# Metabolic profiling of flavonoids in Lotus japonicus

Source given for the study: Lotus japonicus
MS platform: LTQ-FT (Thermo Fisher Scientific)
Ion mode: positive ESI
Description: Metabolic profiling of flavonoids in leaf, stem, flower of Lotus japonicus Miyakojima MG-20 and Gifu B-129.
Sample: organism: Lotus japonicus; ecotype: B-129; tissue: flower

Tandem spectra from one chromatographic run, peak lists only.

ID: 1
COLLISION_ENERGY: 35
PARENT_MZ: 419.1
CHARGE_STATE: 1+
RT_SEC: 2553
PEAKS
401.1[4]
383.1[5]
287.1[100]
287.1[26]
143.5[5]
$$$$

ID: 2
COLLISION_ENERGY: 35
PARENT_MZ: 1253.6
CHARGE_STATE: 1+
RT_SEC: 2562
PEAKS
1092.5[57]
1082.6[100]
1081.6[89]
1042.4[54]
880.4[56]
750.7[49]
750.6[39]
708.5[39]
636.5[41]
495.0[49]
$$$$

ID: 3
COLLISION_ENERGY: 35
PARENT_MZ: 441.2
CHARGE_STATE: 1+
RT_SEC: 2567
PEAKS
423.2[100]
312.1[36]
309.9[37]
270.4[35]
261.2[53]
236.8[35]
220.8[35]
150.5[39]
117.1[36]
111.8[37]
$$$$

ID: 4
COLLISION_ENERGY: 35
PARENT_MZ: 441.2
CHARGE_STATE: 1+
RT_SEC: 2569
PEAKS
423.2[100]
279.2[38]
261.2[65]
256.2[29]
254.8[30]
223.5[36]
203.1[29]
146.1[28]
136.6[30]
127.4[28]
$$$$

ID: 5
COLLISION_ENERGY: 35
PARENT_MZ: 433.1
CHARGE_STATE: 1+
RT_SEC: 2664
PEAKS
415.1[7]
397.1[5]
287.1[100]
287.1[26]
143.5[6]
$$$$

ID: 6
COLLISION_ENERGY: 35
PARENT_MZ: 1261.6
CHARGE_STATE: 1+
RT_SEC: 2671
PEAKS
1207.3[27]
1136.8[25]
1115.5[100]
953.5[83]
953.4[20]
791.4[41]
773.4[48]
770.0[28]
755.4[29]
715.0[23]
$$$$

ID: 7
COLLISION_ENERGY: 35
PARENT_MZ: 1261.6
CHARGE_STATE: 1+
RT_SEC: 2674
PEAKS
1124.4[30]
1115.5[95]
953.5[100]
791.4[59]
773.4[26]
755.4[40]
704.7[29]
656.6[28]
480.7[29]
360.1[28]
$$$$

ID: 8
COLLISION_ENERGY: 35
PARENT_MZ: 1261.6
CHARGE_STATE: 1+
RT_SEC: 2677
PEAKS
1115.5[100]
1099.5[20]
1074.2[16]
953.5[73]
919.6[19]
791.4[44]
775.5[18]
773.4[34]
755.4[39]
680.1[17]
$$$$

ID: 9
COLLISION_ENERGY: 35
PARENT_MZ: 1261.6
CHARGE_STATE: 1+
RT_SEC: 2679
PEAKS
1115.5[100]
953.5[75]
940.1[37]
911.9[34]
836.7[34]
791.4[77]
773.4[44]
755.4[37]
731.7[35]
341.7[33]
$$$$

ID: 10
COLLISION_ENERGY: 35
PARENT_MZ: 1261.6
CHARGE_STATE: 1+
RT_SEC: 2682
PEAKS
1115.5[100]
1115.5[23]
1058.1[25]
953.5[65]
901.5[29]
791.4[39]
773.4[49]
755.4[48]
722.6[23]
688.7[24]
$$$$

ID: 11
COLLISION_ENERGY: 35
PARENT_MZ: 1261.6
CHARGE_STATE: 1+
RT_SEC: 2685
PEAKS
1115.5[100]
1096.3[30]
953.5[48]
886.7[38]
791.4[64]
778.7[33]
776.5[85]
775.5[89]
597.4[33]
370.6[34]
$$$$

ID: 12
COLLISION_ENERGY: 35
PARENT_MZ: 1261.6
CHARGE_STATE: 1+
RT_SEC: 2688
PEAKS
1115.5[100]
1053.6[32]
953.5[87]
791.4[74]
775.5[38]
773.4[31]
755.4[29]
750.9[30]
637.2[30]
615.4[32]
$$$$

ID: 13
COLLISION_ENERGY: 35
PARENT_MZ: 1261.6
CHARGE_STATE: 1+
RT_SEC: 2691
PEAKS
1115.5[100]
1008.2[21]
953.5[62]
849.2[23]
791.4[56]
776.5[41]
775.5[35]
773.4[24]
755.4[29]
615.4[33]
$$$$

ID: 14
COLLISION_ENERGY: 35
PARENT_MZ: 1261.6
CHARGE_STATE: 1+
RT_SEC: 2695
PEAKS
1115.5[100]
953.5[37]
942.4[38]
832.7[31]
827.4[35]
776.5[64]
775.5[45]
585.9[31]
513.3[41]
459.5[41]
$$$$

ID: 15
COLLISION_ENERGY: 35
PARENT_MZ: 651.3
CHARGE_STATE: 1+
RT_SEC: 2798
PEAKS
633.3[5]
619.3[100]
601.3[10]
583.3[5]
494.2[68]
480.2[7]
462.2[12]
436.2[14]
309.6[9]
247.1[5]
$$$$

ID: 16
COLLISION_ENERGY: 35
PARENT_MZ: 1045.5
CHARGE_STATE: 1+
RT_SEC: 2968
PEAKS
989.6[100]
937.8[80]
861.9[87]
594.5[78]
579.3[80]
527.3[98]
513.5[99]
511.1[77]
487.8[99]
418.3[81]
$$$$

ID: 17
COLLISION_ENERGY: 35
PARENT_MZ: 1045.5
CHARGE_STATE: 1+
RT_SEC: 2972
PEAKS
971.3[76]
865.0[85]
791.9[77]
648.9[77]
617.8[85]
507.9[92]
501.2[72]
464.8[100]
445.0[81]
357.6[90]
$$$$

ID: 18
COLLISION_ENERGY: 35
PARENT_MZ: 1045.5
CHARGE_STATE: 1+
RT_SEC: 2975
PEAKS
943.5[100]
878.0[95]
674.2[87]
577.5[78]
524.8[88]
413.6[66]
365.3[84]
359.3[68]
339.0[89]
285.7[92]
$$$$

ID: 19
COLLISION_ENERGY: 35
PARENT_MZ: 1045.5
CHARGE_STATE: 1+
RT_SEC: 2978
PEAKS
978.5[85]
955.7[79]
729.0[63]
653.7[66]
482.4[100]
420.4[68]
418.0[63]
381.6[77]
364.8[74]
348.3[62]
$$$$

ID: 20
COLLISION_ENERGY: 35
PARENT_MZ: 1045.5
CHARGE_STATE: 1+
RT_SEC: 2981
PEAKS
971.1[65]
952.2[100]
807.3[61]
804.5[66]
767.5[64]
760.9[65]
756.3[86]
554.9[84]
348.5[69]
293.9[77]
$$$$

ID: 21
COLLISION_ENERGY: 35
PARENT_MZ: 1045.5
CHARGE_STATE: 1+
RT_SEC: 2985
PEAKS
1021.0[68]
864.7[100]
673.3[70]
661.3[89]
621.2[66]
561.9[63]
396.4[71]
375.8[57]
339.9[62]
279.4[65]
$$$$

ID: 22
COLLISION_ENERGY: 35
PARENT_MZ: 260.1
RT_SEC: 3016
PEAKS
242.1[100]
207.3[2]
161.3[2]
121.1[3]
113.3[3]
111.0[2]
94.9[2]
89.1[2]
88.7[2]
62.6[2]
$$$$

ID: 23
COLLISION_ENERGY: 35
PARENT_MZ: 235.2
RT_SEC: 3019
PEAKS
235.2[100]
235.2[20]
227.0[1]
207.3[1]
189.0[1]
123.5[1]
117.6[5]
101.0[1]
91.1[1]
56.3[1]
$$$$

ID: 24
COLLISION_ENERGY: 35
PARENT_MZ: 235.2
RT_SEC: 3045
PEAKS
235.2[100]
235.2[39]
227.5[2]
180.8[2]
117.6[14]
97.5[2]
78.4[2]
70.2[2]
67.9[2]
52.1[2]
$$$$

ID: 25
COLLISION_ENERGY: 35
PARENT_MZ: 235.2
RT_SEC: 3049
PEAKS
235.2[100]
235.2[38]
223.5[2]
188.6[2]
174.8[2]
117.6[14]
78.4[3]
73.6[2]
52.1[2]
51.3[2]
$$$$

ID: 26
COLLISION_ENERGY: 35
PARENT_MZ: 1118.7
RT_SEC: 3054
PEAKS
1102.2[81]
963.8[70]
842.4[93]
802.2[71]
786.7[82]
721.9[75]
625.6[100]
585.7[98]
431.6[73]
335.7[73]
$$$$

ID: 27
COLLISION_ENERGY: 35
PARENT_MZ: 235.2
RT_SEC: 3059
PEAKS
235.2[100]
235.2[23]
223.5[4]
215.8[4]
174.5[4]
134.9[3]
130.6[4]
117.6[5]
86.8[3]
80.1[3]
$$$$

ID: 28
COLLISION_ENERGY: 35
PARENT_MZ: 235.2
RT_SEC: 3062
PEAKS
235.2[100]
235.2[30]
223.5[2]
182.6[1]
175.7[2]
117.6[10]
84.3[2]
79.5[1]
78.4[2]
52.1[2]
$$$$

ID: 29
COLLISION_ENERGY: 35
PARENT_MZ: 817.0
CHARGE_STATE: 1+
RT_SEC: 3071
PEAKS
619.1[13]
534.0[21]
532.0[10]
458.0[12]
442.0[29]
441.0[15]
440.0[100]
440.0[16]
439.0[12]
438.0[60]
$$$$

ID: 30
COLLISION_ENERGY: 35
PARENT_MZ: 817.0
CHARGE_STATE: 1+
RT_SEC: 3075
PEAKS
619.1[14]
534.0[26]
532.0[13]
458.0[14]
442.0[25]
441.0[9]
440.0[100]
439.0[11]
438.0[62]
438.0[11]
$$$$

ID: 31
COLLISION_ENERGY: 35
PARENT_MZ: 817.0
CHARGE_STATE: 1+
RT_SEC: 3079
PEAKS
619.1[9]
534.0[18]
458.0[10]
442.0[26]
441.0[11]
440.0[100]
440.0[18]
438.0[60]
438.0[11]
220.0[8]
$$$$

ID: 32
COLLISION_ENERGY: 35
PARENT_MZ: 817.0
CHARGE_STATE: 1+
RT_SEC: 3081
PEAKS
619.1[12]
534.0[24]
532.0[9]
458.0[10]
442.0[29]
441.0[14]
440.0[100]
439.0[11]
438.0[41]
220.0[9]
$$$$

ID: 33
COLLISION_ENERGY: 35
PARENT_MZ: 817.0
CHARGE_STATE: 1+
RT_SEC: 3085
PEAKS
619.1[10]
534.0[22]
532.0[11]
458.0[9]
442.0[28]
441.0[14]
440.0[100]
439.0[9]
438.0[43]
220.0[8]
$$$$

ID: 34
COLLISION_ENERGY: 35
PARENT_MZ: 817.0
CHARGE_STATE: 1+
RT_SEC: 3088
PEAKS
619.1[16]
617.1[11]
534.0[25]
532.0[9]
458.0[14]
442.0[31]
441.0[19]
440.0[100]
438.0[61]
438.0[10]
$$$$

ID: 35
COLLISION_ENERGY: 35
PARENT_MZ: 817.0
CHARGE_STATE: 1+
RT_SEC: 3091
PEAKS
619.1[10]
534.0[15]
458.0[10]
442.0[40]
441.0[18]
440.0[100]
440.0[16]
439.0[11]
438.0[36]
220.0[9]
$$$$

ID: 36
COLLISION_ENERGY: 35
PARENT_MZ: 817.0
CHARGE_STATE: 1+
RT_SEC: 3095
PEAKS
619.1[11]
534.0[22]
532.0[11]
458.0[10]
442.0[28]
441.0[14]
440.0[100]
439.0[11]
438.0[52]
438.0[9]
$$$$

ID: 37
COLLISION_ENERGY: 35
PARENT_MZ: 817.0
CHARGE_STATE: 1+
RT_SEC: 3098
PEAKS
619.1[11]
534.0[15]
458.0[10]
442.0[43]
441.0[21]
440.0[100]
440.0[16]
439.0[11]
438.0[36]
220.0[10]
$$$$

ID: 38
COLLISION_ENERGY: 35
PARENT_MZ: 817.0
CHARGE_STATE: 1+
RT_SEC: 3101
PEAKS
619.1[11]
534.0[17]
458.0[10]
442.0[40]
441.0[20]
440.0[100]
440.0[16]
439.0[12]
438.0[35]
220.0[9]
$$$$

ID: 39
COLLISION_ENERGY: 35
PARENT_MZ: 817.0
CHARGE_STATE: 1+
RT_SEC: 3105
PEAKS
619.1[11]
617.1[9]
534.0[25]
532.0[14]
458.0[15]
442.0[25]
441.0[12]
440.0[100]
439.0[9]
438.0[45]
$$$$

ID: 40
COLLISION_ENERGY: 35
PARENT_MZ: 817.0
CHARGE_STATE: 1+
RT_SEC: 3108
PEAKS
619.1[9]
534.0[16]
532.0[10]
458.0[11]
442.0[26]
441.0[13]
440.0[100]
440.0[18]
439.0[12]
438.0[53]
$$$$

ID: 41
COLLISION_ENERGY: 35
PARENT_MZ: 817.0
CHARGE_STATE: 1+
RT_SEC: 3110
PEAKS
619.1[9]
534.0[14]
458.0[9]
442.0[31]
441.0[16]
440.0[100]
440.0[16]
439.0[12]
438.0[38]
220.0[9]
$$$$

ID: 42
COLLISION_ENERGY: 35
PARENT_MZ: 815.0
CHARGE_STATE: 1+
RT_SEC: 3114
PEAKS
721.0[12]
619.1[10]
617.1[11]
534.0[12]
532.0[13]
456.0[8]
440.0[83]
439.0[11]
438.0[100]
438.0[15]
$$$$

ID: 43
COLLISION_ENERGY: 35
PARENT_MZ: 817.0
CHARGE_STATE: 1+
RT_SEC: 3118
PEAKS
619.1[10]
534.0[22]
532.0[12]
458.0[10]
442.0[25]
441.0[11]
440.0[100]
438.0[48]
438.0[8]
220.0[9]
$$$$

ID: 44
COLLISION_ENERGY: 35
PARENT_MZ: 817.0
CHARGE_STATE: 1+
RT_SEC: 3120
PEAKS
619.1[12]
534.0[25]
532.0[13]
458.0[14]
456.0[10]
442.0[30]
441.0[12]
440.0[100]
438.0[56]
438.0[9]
$$$$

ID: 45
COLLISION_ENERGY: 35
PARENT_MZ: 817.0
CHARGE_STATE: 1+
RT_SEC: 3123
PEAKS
619.1[15]
536.0[12]
534.0[23]
458.0[18]
442.0[42]
441.0[21]
440.0[100]
440.0[19]
439.0[14]
438.0[44]
$$$$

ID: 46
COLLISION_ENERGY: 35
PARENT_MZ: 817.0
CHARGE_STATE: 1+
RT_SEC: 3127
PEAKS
619.1[11]
534.0[17]
458.0[12]
442.0[36]
441.0[18]
440.0[100]
440.0[17]
439.0[12]
438.0[42]
220.0[9]
$$$$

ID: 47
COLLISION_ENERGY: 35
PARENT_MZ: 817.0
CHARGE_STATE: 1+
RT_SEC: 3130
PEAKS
619.1[13]
534.0[18]
532.0[11]
458.0[9]
442.0[26]
441.0[16]
440.0[100]
439.0[9]
438.0[55]
438.0[9]
$$$$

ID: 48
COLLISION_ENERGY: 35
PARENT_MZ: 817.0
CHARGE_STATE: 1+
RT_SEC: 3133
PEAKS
619.1[14]
534.0[19]
532.0[11]
458.0[11]
456.0[10]
442.0[24]
441.0[11]
440.0[100]
440.0[18]
438.0[56]
$$$$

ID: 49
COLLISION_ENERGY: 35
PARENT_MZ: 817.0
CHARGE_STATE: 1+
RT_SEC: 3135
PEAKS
619.1[10]
534.0[22]
532.0[12]
458.0[11]
442.0[19]
441.0[10]
440.0[100]
439.0[8]
438.0[55]
438.0[10]
$$$$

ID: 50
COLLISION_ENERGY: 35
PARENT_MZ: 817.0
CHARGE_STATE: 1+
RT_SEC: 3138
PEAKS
619.1[9]
534.0[15]
458.0[12]
442.0[35]
441.0[19]
440.0[100]
440.0[16]
439.0[12]
438.0[37]
220.0[9]
$$$$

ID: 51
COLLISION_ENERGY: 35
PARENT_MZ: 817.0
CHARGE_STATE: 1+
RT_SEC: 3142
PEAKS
619.1[12]
534.0[24]
532.0[12]
458.0[11]
442.0[28]
441.0[13]
440.0[100]
439.0[9]
438.0[50]
438.0[9]
$$$$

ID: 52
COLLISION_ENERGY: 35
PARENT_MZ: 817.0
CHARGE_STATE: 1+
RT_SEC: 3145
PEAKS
619.1[12]
534.0[26]
532.0[14]
458.0[15]
442.0[23]
441.0[9]
440.0[100]
439.0[10]
438.0[65]
438.0[12]
$$$$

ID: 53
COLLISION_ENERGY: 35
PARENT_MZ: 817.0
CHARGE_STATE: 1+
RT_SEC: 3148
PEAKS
619.1[14]
534.0[24]
532.0[11]
458.0[13]
442.0[29]
441.0[15]
440.0[100]
440.0[18]
438.0[56]
438.0[9]
$$$$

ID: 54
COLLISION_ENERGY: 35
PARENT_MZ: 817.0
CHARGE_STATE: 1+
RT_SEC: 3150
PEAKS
619.1[11]
534.0[16]
458.0[12]
442.0[42]
441.0[19]
440.0[100]
440.0[17]
439.0[12]
438.0[36]
220.0[9]
$$$$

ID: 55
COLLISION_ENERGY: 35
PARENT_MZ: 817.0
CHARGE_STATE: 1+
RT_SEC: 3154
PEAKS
619.1[16]
534.0[28]
532.0[14]
458.0[15]
456.0[9]
442.0[25]
441.0[15]
440.0[100]
438.0[56]
438.0[9]
$$$$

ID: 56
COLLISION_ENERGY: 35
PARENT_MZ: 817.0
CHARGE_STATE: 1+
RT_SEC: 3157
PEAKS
619.1[10]
534.0[19]
532.0[10]
458.0[9]
442.0[20]
441.0[10]
440.0[100]
440.0[18]
438.0[48]
438.0[8]
$$$$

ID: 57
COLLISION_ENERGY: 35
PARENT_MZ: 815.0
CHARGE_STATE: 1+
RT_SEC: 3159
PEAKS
617.1[7]
534.0[11]
532.0[12]
456.0[10]
441.0[9]
440.0[60]
440.0[9]
439.0[20]
438.0[100]
438.0[17]
$$$$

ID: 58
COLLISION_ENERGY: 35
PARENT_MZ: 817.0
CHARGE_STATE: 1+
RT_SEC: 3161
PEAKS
619.1[13]
534.0[23]
532.0[13]
458.0[11]
442.0[24]
441.0[10]
440.0[100]
439.0[9]
438.0[45]
438.0[9]
$$$$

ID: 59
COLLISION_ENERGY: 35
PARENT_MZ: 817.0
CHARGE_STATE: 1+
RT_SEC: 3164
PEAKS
619.1[10]
534.0[20]
532.0[11]
458.0[10]
442.0[26]
441.0[10]
440.0[100]
439.0[11]
438.0[51]
220.0[9]
$$$$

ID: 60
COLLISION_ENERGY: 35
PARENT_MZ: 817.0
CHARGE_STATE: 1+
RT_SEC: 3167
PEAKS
619.1[10]
534.0[18]
532.0[8]
458.0[11]
442.0[25]
441.0[13]
440.0[100]
439.0[8]
438.0[53]
438.0[8]
$$$$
